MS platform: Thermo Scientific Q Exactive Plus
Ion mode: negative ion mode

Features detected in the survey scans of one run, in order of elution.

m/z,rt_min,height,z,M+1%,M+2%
506.3136,12.03,1.7e5,-,-,-
483.2552,12.03,1.3e5,-,-,-
567.3192,12.03,1.0e5,-,-,-
334.2609,12.05,8.4e5,-,-,-
607.2962,12.05,7.9e5,1,35,-
368.1911,12.05,4.1e5,1,21,-
239.0605,12.05,3.6e5,-,-,-
311.2238,12.05,3.4e5,1,20,-
255.1611,12.05,2.7e5,-,-,-
479.3030,12.05,1.2e5,-,-,-
124.0019,12.05,1.1e5,-,-,-
449.2924,12.06,3.8e5,-,-,-
449.3285,12.06,3.6e5,1,34,-
551.3065,12.06,9.2e4,-,-,-
243.1609,12.07,5.2e5,-,-,-
465.3234,12.07,5.1e5,1,31,-
499.3114,12.07,3.8e5,-,-,-
328.1631,12.07,3.6e5,2,36,-
765.4673,12.07,2.4e5,1,46,-
400.2713,12.07,1.4e5,1,22,-
190.9290,12.08,9.2e5,-,-,-
522.3456,12.08,5.0e5,1,30,-
331.2500,12.08,2.4e5,-,-,-
500.3259,12.08,2.2e5,1,30,-
551.3240,12.08,1.4e5,-,-,-
454.3179,12.08,1.2e5,-,-,-
343.1050,12.08,9.5e4,-,-,-
473.3054,12.08,9.4e4,-,-,-
101.9811,12.10,3.4e5,-,-,-
185.9502,12.10,1.3e5,-,-,-
258.9167,12.10,1.1e5,-,-,-
526.2859,12.10,9.5e4,-,-,-
402.2871,12.10,5.5e5,-,-,-
259.1923,12.10,4.9e5,-,-,-
419.2776,12.10,3.7e5,-,-,-
1083.5625,12.10,2.6e5,1,60,-
383.0722,12.10,1.6e5,-,-,-
509.2595,12.10,1.4e5,-,-,-
441.2987,12.10,1.1e5,-,-,-
213.1504,12.12,2.8e5,-,-,-
300.2012,12.12,1.4e5,1,23,-
497.3501,12.13,6.6e5,1,30,-
483.2552,12.13,5.8e5,1,28,-
435.2764,12.13,3.7e5,1,26,-
451.2176,12.13,3.4e5,1,26,-
445.2822,12.13,2.6e5,1,23,-
291.1611,12.13,2.0e5,-,-,-
397.2066,12.13,1.4e5,-,-,-
449.1630,12.13,1.0e5,-,-,-
337.1666,12.13,1.0e5,1,23,-
535.3659,12.14,8.8e5,1,36,-
538.3227,12.14,5.3e5,1,33,-
449.2923,12.14,4.3e5,1,29,-
285.2082,12.14,3.1e5,-,-,-
223.1348,12.14,2.9e5,-,-,-
495.2981,12.14,2.2e5,1,30,-
397.2606,12.14,1.8e5,-,-,-
253.1455,12.14,1.5e5,-,-,-
463.3081,12.14,1.5e5,-,-,-
545.3172,12.14,1.0e5,1,36,-
511.2753,12.17,2.1e5,-,-,-
393.2294,12.17,1.3e5,-,-,-
227.1297,12.18,7.2e5,1,13,-
422.3138,12.18,2.6e5,-,-,-
358.2247,12.18,1.3e5,-,-,-
512.2701,12.19,5.4e5,1,31,-
495.2801,12.19,1.3e5,-,-,-
506.3501,12.19,9.6e4,-,-,-
511.3290,12.20,4.5e5,1,29,-
490.2827,12.20,2.4e5,-,-,-
555.3008,12.20,1.8e5,-,-,-
327.1822,12.20,1.6e5,-,-,-
374.2018,12.20,1.3e5,-,-,-
379.0769,12.21,9.5e5,-,-,-
468.2608,12.21,8.9e5,1,24,-
442.0729,12.21,8.7e5,-,-,-
743.4754,12.21,6.6e5,1,49,-
811.5619,12.21,6.0e5,-,-,-
859.6813,12.21,5.7e5,1,51,-
835.5593,12.21,5.1e5,-,-,-
467.3022,12.21,4.8e5,-,-,-
560.3274,12.21,3.7e5,-,-,-
97.4387,12.21,3.5e5,-,-,-
464.0939,12.21,3.3e5,-,-,-
465.2871,12.21,2.4e5,1,20,-
453.6057,12.21,2.3e5,-,-,-
313.0724,12.21,2.3e5,-,-,-
187.1344,12.21,2.2e5,-,-,-
445.2817,12.21,2.1e5,-,-,-
548.2094,12.21,2.0e5,-,-,-
558.3121,12.21,2.0e5,-,-,-
483.2979,12.21,1.9e5,-,-,-
452.2601,12.21,1.9e5,-,-,-
408.1517,12.21,1.9e5,-,-,-
421.2607,12.21,1.8e5,-,-,-
915.5474,12.21,1.7e5,-,-,-
375.1859,12.21,1.6e5,-,-,-
604.3534,12.21,1.3e5,-,-,-
450.2337,12.21,1.2e5,-,-,-
409.2239,12.21,1.2e5,-,-,-
